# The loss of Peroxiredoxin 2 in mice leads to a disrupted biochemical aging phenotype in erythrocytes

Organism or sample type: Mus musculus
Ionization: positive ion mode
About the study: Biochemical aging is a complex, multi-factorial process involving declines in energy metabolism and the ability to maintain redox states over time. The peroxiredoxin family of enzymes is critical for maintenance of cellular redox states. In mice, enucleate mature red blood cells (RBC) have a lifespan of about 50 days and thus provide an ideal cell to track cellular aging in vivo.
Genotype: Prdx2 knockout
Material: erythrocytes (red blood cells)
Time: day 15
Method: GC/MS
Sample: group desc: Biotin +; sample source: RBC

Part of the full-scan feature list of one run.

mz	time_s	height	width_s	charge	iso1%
127.9	568	6.1e4	1	-	-
206.6	569	1.7e5	2	-	-
86.2	570	1.2e5	1	-	-
103.0	571	6.4e4	1	-	-
72.2	573	1.1e5	1	-	-
281.1	573	1.1e5	4	-	-
96.1	573	6.0e4	3	-	-
191.1	574	6.7e4	7	-	-
205.9	574	6.1e4	2	-	-
204.2	574	2.2e5	2	-	-
189.4	574	1.0e5	2	-	-
301.2	574	8.5e4	1	-	-
224.5	574	8.4e4	1	-	-
172.3	574	8.0e4	2	-	-
329.3	574	7.6e4	2	-	-
304.2	574	7.4e4	2	-	-
155.3	574	2.5e5	1	-	-
154.9	574	2.5e5	2	-	-
229.2	574	2.5e5	1	-	-
202.2	574	2.1e5	1	-	-
146.0	574	2.1e5	2	-	-
133.0	574	1.8e5	2	1	13
139.2	574	1.8e5	1	-	-
100.1	574	1.7e5	1	-	-
201.3	574	1.7e5	1	-	-
200.3	574	1.5e5	1	-	-
131.2	574	1.5e5	1	-	-
130.2	574	1.5e5	1	-	-
218.2	574	1.4e5	1	-	-
132.2	574	1.4e5	1	-	-
59.1	574	1.3e5	1	-	-
230.1	574	1.3e5	1	-	-
112.2	574	1.2e5	1	-	-
129.1	574	1.1e5	1	-	-
260.1	574	1.1e5	1	-	-
217.2	574	1.1e5	2	-	-
345.2	574	9.8e4	1	-	-
212.3	574	9.5e4	1	-	-
115.1	574	7.4e4	1	-	-
210.5	574	7.2e4	1	-	-
190.3	574	6.5e4	1	-	-
188.3	575	2.4e5	1	-	-
211.3	575	2.4e5	1	-	-
127.3	575	1.9e5	1	-	-
113.2	575	1.4e5	2	-	-
344.2	575	1.1e5	2	-	-
133.2	575	1.1e5	2	-	-
114.2	575	9.2e4	2	-	-
329.0	575	8.9e4	1	1	34
154.4	575	7.2e4	1	-	-
70.2	575	6.9e4	2	-	-
77.1	575	7.7e4	3	-	-
77.2	577	8.3e4	1	-	-
133.0	578	6.2e4	2	-	-
205.6	579	6.5e4	1	-	-
206.4	579	8.3e4	2	-	-
282.2	579	6.1e4	2	-	-
192.2	579	5.9e4	2	-	-
209.1	580	1.0e5	2	-	-
146.7	581	1.7e5	4	-	-
95.5	581	6.6e4	1	-	-
191.0	582	8.1e4	1	-	-
66.0	583	6.3e4	2	-	-
257.3	583	8.0e4	1	-	-
128.5	583	2.2e5	2	-	-
243.0	583	1.2e5	1	-	-
281.0	583	1.1e5	3	-	-
134.2	583	7.2e4	1	-	-
185.4	583	6.6e4	2	-	-
268.1	583	6.2e4	2	-	-
146.1	584	2.2e5	2	-	-
56.1	584	2.1e5	1	-	-
95.1	584	2.0e5	1	-	-
143.2	584	2.0e5	1	-	-
227.3	584	1.7e5	1	1	26
83.1	584	1.7e5	1	-	-
144.2	584	1.7e5	1	-	-
201.2	584	1.6e5	2	1	14
105.0	584	1.6e5	1	-	-
81.2	584	1.6e5	1	-	-
59.1	584	1.5e5	1	-	-
98.1	584	1.5e5	1	-	-
61.0	584	1.5e5	1	-	-
97.1	584	1.4e5	1	-	-
115.2	584	1.3e5	2	-	-
54.2	584	1.2e5	1	-	-
68.3	584	1.1e5	2	-	-
96.2	584	1.0e5	1	-	-
159.3	584	9.8e4	1	-	-
187.2	584	9.6e4	1	-	-
268.5	584	9.5e4	1	-	-
127.2	584	8.7e4	1	-	-
112.1	584	8.3e4	1	-	-
111.2	584	8.1e4	1	-	-
267.1	584	8.1e4	1	-	-
286.3	584	8.0e4	2	-	-
93.1	584	6.8e4	1	-	-
86.2	584	6.4e4	1	-	-
71.2	584	1.5e5	1	-	-
67.2	584	1.4e5	1	-	-
